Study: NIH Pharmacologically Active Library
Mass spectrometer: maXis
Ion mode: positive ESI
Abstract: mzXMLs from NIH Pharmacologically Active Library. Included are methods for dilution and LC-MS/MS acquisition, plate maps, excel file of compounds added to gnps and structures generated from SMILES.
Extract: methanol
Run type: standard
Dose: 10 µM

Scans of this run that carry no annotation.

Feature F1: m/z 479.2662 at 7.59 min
strong (>30%): 479.2667
medium (5-30%): 251.0446 252.0464 253.0540
weak (<5%): 79.8859 104.8656 154.0717 176.0190 230.1466 267.8975 270.0649 307.1054 308.1104 309.1155 364.1709 364.7914 365.1830 470.0305

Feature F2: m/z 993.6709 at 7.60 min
strong (>30%): 479.2641 537.3906 538.3956
medium (5-30%): 143.0129 307.1088 363.1694 364.1729 419.2286 476.2952 480.2688 519.2567 520.2645 539.3842
weak (<5%): 166.9727 330.2093 340.1589 508.0074 521.2582

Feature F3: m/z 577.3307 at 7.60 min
strong (>30%): 240.9564 241.9694 536.0494
medium (5-30%): 111.0777 123.1023 178.0343 224.9436 290.0839 307.1136 326.3059 356.2094 464.3089 471.3864 476.1649 535.3399 538.4113 574.4785 575.3865

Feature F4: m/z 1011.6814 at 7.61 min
strong (>30%): 537.3920 538.3936
medium (5-30%): 477.7123 497.2775 498.2738 519.2668 539.3899
weak (<5%): 195.2084 207.2030 454.4633 479.2648 497.4239 499.3773 506.3444 519.2599 537.4910 539.5573 555.3143

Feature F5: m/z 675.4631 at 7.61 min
strong (>30%): 519.2748 537.3876 675.4699
medium (5-30%): 173.1394 181.0961 199.1125 216.9823 220.8459 225.1078 238.1378 250.1726 251.0391 333.1474 434.3332 476.1605 538.3881 623.3876 672.4352

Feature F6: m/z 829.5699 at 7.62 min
strong (>30%): 716.4287 755.4976 756.5062
medium (5-30%): 203.0755 219.1605 297.1953 332.2075 481.2692 519.2662 584.3629 611.3169 685.4523 717.4545 754.6121 757.5054 773.5242 812.5461 829.5718

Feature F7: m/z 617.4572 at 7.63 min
strong (>30%): 170.9377 240.9589 242.9567 409.1519 577.3301 617.4588
medium (5-30%): 113.8832 128.0898 161.1175 186.9475 222.9519 241.9594 410.1447 497.2758 576.4224 577.4694 578.3358 579.3407

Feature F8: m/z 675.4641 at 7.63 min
strong (>30%): 230.9870 421.0961 526.2383 537.3812 538.3916 588.7446 672.0282 675.4650
medium (5-30%): 55.9465 129.9844 142.0783 177.0903 179.1810 180.1120 233.1640 297.1815 341.1695 581.1965

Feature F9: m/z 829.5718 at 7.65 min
strong (>30%): 716.4457 755.5005 756.5015 829.5710
medium (5-30%): 158.9705 176.0774 200.8721 271.0606 520.2834 538.3843 625.9205 717.4476 727.4741 754.4943 755.6265 772.5970 812.5799 826.7456

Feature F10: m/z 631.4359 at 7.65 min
strong (>30%): 631.4365
medium (5-30%): 186.1343 191.8363 192.9240 223.0940 226.9544 253.1790 355.0801 419.2807 490.1916 527.2070 591.4863 601.0412 604.5400 623.2693 628.3878 628.9168 629.9105

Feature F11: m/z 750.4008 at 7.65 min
strong (>30%): 709.3748 710.3881 711.3842
medium (5-30%): 242.1757 387.2060 536.2990 537.4058 547.1761 577.2640 599.5099 631.4150 693.3580 694.3463 708.4196 709.5219 712.3951 713.3920 720.9715

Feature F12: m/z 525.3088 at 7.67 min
strong (>30%): 229.1575 230.1860 275.1133 347.0028 351.2722 525.3094
medium (5-30%): 93.0697 133.0889 174.0889 204.9831 230.1558 260.1266 261.0230 285.1358 413.2867 482.2798 523.3521 523.5925

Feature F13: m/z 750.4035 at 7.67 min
strong (>30%): 709.3751 710.3853 711.3808 712.3755
medium (5-30%): 351.0693 519.2632 523.3475 525.3300 537.4116 632.9109 653.3297 693.1710 693.3397 694.3474 695.3526 707.4235 713.3719 747.6188

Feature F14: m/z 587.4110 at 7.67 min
strong (>30%): 519.2614 587.4092
medium (5-30%): 114.0922 139.0577 165.0802 196.9253 241.1885 306.1241 455.6823 479.3890 520.2586 520.2967 522.1780 546.3521 549.4595 564.3344 574.6937 584.8488

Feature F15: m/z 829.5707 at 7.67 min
strong (>30%): 44.9420 199.1745 228.2094 269.8618 278.2544 357.3075 471.3480 726.5077 741.8179 755.4953 756.5056 773.5147 811.5578 829.5783
medium (5-30%): 122.0931 475.3318 519.2628 716.4357

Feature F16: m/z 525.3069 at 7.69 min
strong (>30%): 229.1604 242.0052 275.1154 383.2162 481.2690 522.8011 525.3068
medium (5-30%): 95.0871 122.1041 126.0570 133.1026 150.0809 174.1228 231.2048 326.2163 497.4758 504.4655 523.3910

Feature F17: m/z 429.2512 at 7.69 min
strong (>30%): 293.1263
medium (5-30%): 107.0517 129.0692 133.0957 137.1328 158.9596 181.8497 184.9413 202.1546 213.1471 237.0754 261.2449 289.1425 342.1738 357.3788 412.3645 426.0648 427.4092

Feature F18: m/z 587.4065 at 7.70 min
strong (>30%): 105.0736 159.1127 184.0707 219.1682 230.2071 231.0837 276.0443 311.3172 333.2166 424.1524 507.6175 514.0955 519.2599 520.3556 521.2737 527.4396 547.4039 549.3929

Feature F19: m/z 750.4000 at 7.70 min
strong (>30%): 693.3461 709.3737 710.3792 711.3734
medium (5-30%): 159.1077 265.1941 293.0204 305.2262 315.0569 316.1222 387.2100 503.2145 521.2231 553.1981 576.8762 667.1609 695.3453 702.2239

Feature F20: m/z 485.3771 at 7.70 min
strong (>30%): 109.0981 485.3818
medium (5-30%): 111.0862 113.0203 136.0743 149.1339 169.0108 184.9764 190.1582 265.0839 325.1818 347.2066 390.7335 407.1190 447.2930 454.2090 468.3538 483.3299

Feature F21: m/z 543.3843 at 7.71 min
strong (>30%): 543.3872
medium (5-30%): 101.0588 166.1046 205.1911 221.1301 243.2235 245.1269 245.1736 319.1398 399.3971 425.3214 435.2299 497.3825 505.3536 540.8575 541.2834 541.4025 541.4562

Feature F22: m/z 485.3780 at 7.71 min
strong (>30%): 117.0958 205.1055 483.3695 485.3849
medium (5-30%): 99.1233 134.1016 162.1321 163.1474 168.0083 184.8856 197.8005 243.2918 270.3105 339.2237 381.6747 395.4531 482.3131 483.3189

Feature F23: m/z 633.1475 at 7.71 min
strong (>30%): 114.0935 137.1374 157.8699 174.0757 227.0202 267.0122 278.0685 301.1299 318.0573 319.1586 359.0680 421.9827 453.2296 568.3604 573.4060 631.3785 631.4429 633.1497

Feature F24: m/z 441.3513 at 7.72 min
strong (>30%): 441.3539
medium (5-30%): 107.0826 135.0778 149.0537 150.1370 164.9293 176.9578 208.0922 209.9684 216.9824 222.9125 252.1537 301.1610 326.1767 338.2749 404.6649 438.4118 439.3170

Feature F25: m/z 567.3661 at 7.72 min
strong (>30%): 143.0192 157.0984 158.1072 219.1721 221.1538 229.1604 250.1633 251.1387 285.1895 307.2062 338.8939 348.2421 363.2675 511.4817 564.3882 565.3816 565.4197 567.3659

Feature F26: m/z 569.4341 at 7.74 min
strong (>30%): 157.0998 158.1037 219.1695 251.1452 363.2668 567.3628 569.4359
medium (5-30%): 52.9043 115.0560 131.0828 161.0923 209.1024 231.9530 301.0956 307.2065 315.2029 364.2712 513.3964

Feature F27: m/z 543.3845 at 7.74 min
strong (>30%): 540.8624 541.3301 543.3804
medium (5-30%): 107.0806 165.0138 190.0485 258.1562 269.1567 283.1899 285.1325 290.1283 293.1432 385.2411 422.3918 432.3615 441.2341 499.4668 540.3303

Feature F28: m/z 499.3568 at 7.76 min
strong (>30%): 121.1017 497.2727 497.3885 499.3583
medium (5-30%): 100.1146 109.0980 149.0512 224.9795 265.1454 322.1202 339.3006 438.1996 441.2180 442.2146 442.8658 454.3658 471.2051 497.3644

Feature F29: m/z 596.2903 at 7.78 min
strong (>30%): 596.2910
medium (5-30%): 441.2220 497.2802
weak (<5%): 100.0190 184.8897 189.1603 308.0665 313.2162 314.9305 374.2221 417.7409 488.9885 498.2895 540.2324 557.4894 564.2393 593.3534 594.6786

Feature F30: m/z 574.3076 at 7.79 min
strong (>30%): 116.0164 147.1106 305.0680 347.1776 361.1379 537.3032 543.2703
medium (5-30%): 112.0763 115.9955 157.0980 240.9544 404.2363 431.1315 445.1931 446.1890 488.2010 531.3420 544.2725

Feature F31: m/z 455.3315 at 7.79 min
strong (>30%): 113.0879 122.0974 131.0803 135.1216 165.1516 175.1460 207.0912 215.1625 219.2132 246.1842 253.1310 275.2278 357.0212 369.2985 392.0602 426.0973 435.2005 455.3325

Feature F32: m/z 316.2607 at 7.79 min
strong (>30%): 300.2248 301.2365 316.2626
medium (5-30%): 120.0867 123.0581 123.0824 143.0429 154.0148 188.1051 190.1032 230.1505 238.1286 244.1698 245.1809 259.1821 260.0582 261.0664 286.2065

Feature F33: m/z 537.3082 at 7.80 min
strong (>30%): 537.3073
weak (<5%): 170.9571 173.0742 218.0863 240.8239 262.3012 319.8063 337.8287 350.0461 367.2746 413.2220 440.1520 449.3063 453.2511 476.4999 534.3509 534.8387 535.3147

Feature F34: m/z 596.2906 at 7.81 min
strong (>30%): 497.2661 596.2912
medium (5-30%): 133.0820 164.9371 175.9559 187.0995 204.1490 215.1774 235.0491 273.2473 281.0570 324.0810 422.3019 441.2174 483.1180 519.5934 591.3167 594.4862

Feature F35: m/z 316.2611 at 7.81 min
strong (>30%): 105.0451 107.0463 154.0151 230.1497 260.0564 301.2395 316.2622
medium (5-30%): 99.0065 119.0900 155.0245 156.0092 182.2230 215.0577 245.1811 261.0588 262.0692 286.2090 309.7881

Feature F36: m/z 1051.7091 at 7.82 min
strong (>30%): 537.3117 537.3925 538.3143
medium (5-30%): 137.1352 158.9672 225.0364 352.1046 355.0463 377.8622 394.8835 395.0853 405.3420 439.8138 519.2487 538.4147 569.3528 685.4442 791.8235

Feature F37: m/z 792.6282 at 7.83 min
strong (>30%): 219.1709 220.1734
medium (5-30%): 131.0326 136.0975 184.9981 221.1893 249.1475 332.1638 334.8317 345.8949 363.2690 385.2097 391.0325 455.2700 513.3465 569.4376 570.4425 709.1819

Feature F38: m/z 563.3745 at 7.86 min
strong (>30%): 561.4019 563.3789
medium (5-30%): 152.0770 158.9701 178.1192 201.1680 285.2531 288.9763 299.2984 324.2131 338.1099 358.1615 374.2259 381.0136 387.0154 391.2054 393.3340 478.4650

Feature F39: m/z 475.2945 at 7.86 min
strong (>30%): 109.0938 122.0951 156.8934 177.1536 177.1722 251.0500 252.0478 307.1022 472.3566 473.3450 473.3774
medium (5-30%): 56.9349 172.1038 248.0803 250.1820 413.3428 427.3059 430.2734

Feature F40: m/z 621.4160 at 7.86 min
strong (>30%): 621.4123
medium (5-30%): 122.0995 163.1625 199.1237 242.9505 256.2597 287.2466 311.2818 340.3522 409.1652 536.9573 577.3489 586.8087 602.4755 612.1677 618.9108 619.3978 619.4282

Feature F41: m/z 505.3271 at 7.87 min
strong (>30%): 163.1880 173.1367 182.8923 198.1475 211.1553 301.8623 329.1667 338.1758 338.2856 341.1029 381.3517 422.7349 425.3128 486.3424 502.3814 503.3154 503.4194 505.3316

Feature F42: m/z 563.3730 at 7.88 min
strong (>30%): 561.4835 563.3715
medium (5-30%): 137.1281 161.1376 197.0509 240.1540 259.2381 277.1962 295.0912 322.1452 333.1948 339.1247 346.7987 383.9294 481.2733 519.3390 561.3650 561.8546

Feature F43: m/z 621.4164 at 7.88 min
strong (>30%): 621.4203
medium (5-30%): 122.0996 175.8264 184.8763 187.0694 240.9642 242.9493 267.1130 296.1392 341.3679 423.2183 441.8570 522.2232 530.2040 536.3676 577.8278 619.0422 619.3860

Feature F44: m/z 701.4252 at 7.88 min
strong (>30%): 158.9897 413.2865 634.3134 674.4033 699.4306 699.5469 701.4205
medium (5-30%): 136.1045 148.1826 190.0155 315.1921 329.2212 397.2123 409.7495 419.2151 419.3822 568.3033 643.4291

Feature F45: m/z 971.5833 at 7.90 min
strong (>30%): 858.4507 897.5086 898.5182 971.5865
medium (5-30%): 537.3909 637.3217 720.4626 829.4505 857.4448 859.4606 869.5138 870.5200 896.4993 899.5251 915.5277 916.5211 938.5831 953.5823

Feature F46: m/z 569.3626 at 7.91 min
strong (>30%): 493.3026 567.3747 567.4456 567.5383 569.3655
medium (5-30%): 51.9144 121.1010 195.0806 219.1809 249.1569 272.0738 273.2537 322.0666 369.2758 479.3191 551.4158 567.2395 567.3121

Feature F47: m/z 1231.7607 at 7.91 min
strong (>30%): 937.5524 994.6032 1198.7677 1199.7728 1200.7574 1231.7610
medium (5-30%): 301.1762 369.1955 427.2324 703.4257 704.4189 733.4258 938.5474 952.6006 1156.7126 1157.6885 1201.7759 1229.7648

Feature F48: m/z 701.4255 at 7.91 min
strong (>30%): 646.3688 699.4462 701.4247
medium (5-30%): 155.9849 184.8817 187.0721 320.3401 322.1952 329.2245 329.2551 360.3234 362.8175 404.2765 421.2633 440.1850 640.9475 645.3585 699.5507

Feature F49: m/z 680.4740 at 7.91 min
strong (>30%): 383.1338 439.1928 495.2623 496.2617 551.3278 552.3364 607.3865
medium (5-30%): 165.0878 346.2726 431.3809 440.1905 497.3026 509.8350 511.2583 608.4023 622.4161 642.4096 677.4625

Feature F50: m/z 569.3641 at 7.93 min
strong (>30%): 95.0890 203.0668 221.1448 222.2235 257.2326 391.2253 403.6524 421.1815 462.2185 525.5943 567.1650 567.2844 569.3608
medium (5-30%): 97.1045 122.9258 406.3200 502.2370 507.2900

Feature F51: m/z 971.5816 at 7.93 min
strong (>30%): 938.5842 939.5891 971.5773
medium (5-30%): 301.1798 371.2094 413.2384 427.2350 443.2409 537.3973 677.4044 694.3582 704.4111 733.4358 766.4363 897.5182 898.5150 923.5687 940.5828

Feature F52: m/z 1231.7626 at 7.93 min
strong (>30%): 567.3911 569.3734 685.4260 686.4310 703.4246 1198.7656 1198.7828 1199.7628 1200.7720 1231.7626
medium (5-30%): 631.3945 704.4204 719.4200 733.4118 938.5387 1026.5977 1156.6991 1157.6776

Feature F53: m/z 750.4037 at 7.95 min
strong (>30%): 709.3763 710.3796 711.3792
medium (5-30%): 171.1235 184.8914 263.1850 267.0772 317.0605 643.3683 685.4479 686.4222 693.3433 694.3585 695.3416 696.3217 709.6739 712.3817 713.3906

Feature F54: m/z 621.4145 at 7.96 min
strong (>30%): 621.4191
medium (5-30%): 116.0813 168.9383 200.1080 240.9557 241.9617 242.9503 249.1506 260.0526 265.1486 311.2862 329.2392 411.1245 451.4685 510.2529 517.2590 581.4568 619.3770

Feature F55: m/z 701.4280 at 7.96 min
strong (>30%): 175.1303 184.8897 194.1226 204.0692 234.9482 299.0576 339.7773 375.2355 429.2545 575.0799 636.2899 640.4487 645.3641 646.3685 672.4147 697.4321 699.4616 701.4297

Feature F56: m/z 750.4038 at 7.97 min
strong (>30%): 709.3771 710.3829 711.3778
medium (5-30%): 334.0562 387.1953 401.1884 449.1500 521.2308 523.2286 653.2980 654.7213 685.4267 686.4448 693.3506 694.3453 695.3395 712.3846 713.3792

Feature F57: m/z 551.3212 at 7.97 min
strong (>30%): 551.3240
medium (5-30%): 95.0851 111.1155 119.9581 123.1156 126.0971 147.0508 298.3598 319.2331 349.0334 366.2602 377.2120 380.3303 465.2512 493.4174 507.3436 533.5086 549.3712

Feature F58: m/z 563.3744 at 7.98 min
strong (>30%): 563.3716
medium (5-30%): 109.1001 164.9778 179.9702 246.1031 246.1811 251.0359 256.1993 262.8686 329.8027 340.1919 346.7652 369.2029 384.1749 499.4573 522.3139 549.4590 561.3860

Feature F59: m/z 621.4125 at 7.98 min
strong (>30%): 242.9689 619.4039 621.4143
medium (5-30%): 133.0910 184.1057 237.9106 250.1537 259.1610 272.8523 313.1916 375.1930 402.7730 507.3615 551.3548 578.3443 586.3268 588.5749 618.4775

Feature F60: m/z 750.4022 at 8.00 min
strong (>30%): 693.3468 709.3801 710.3781 711.3790
medium (5-30%): 251.7174 333.0622 431.1035 471.1641 654.3246 678.3250 685.4191 691.4628 694.3229 694.3576 695.3631 712.3766 713.3701 747.1552
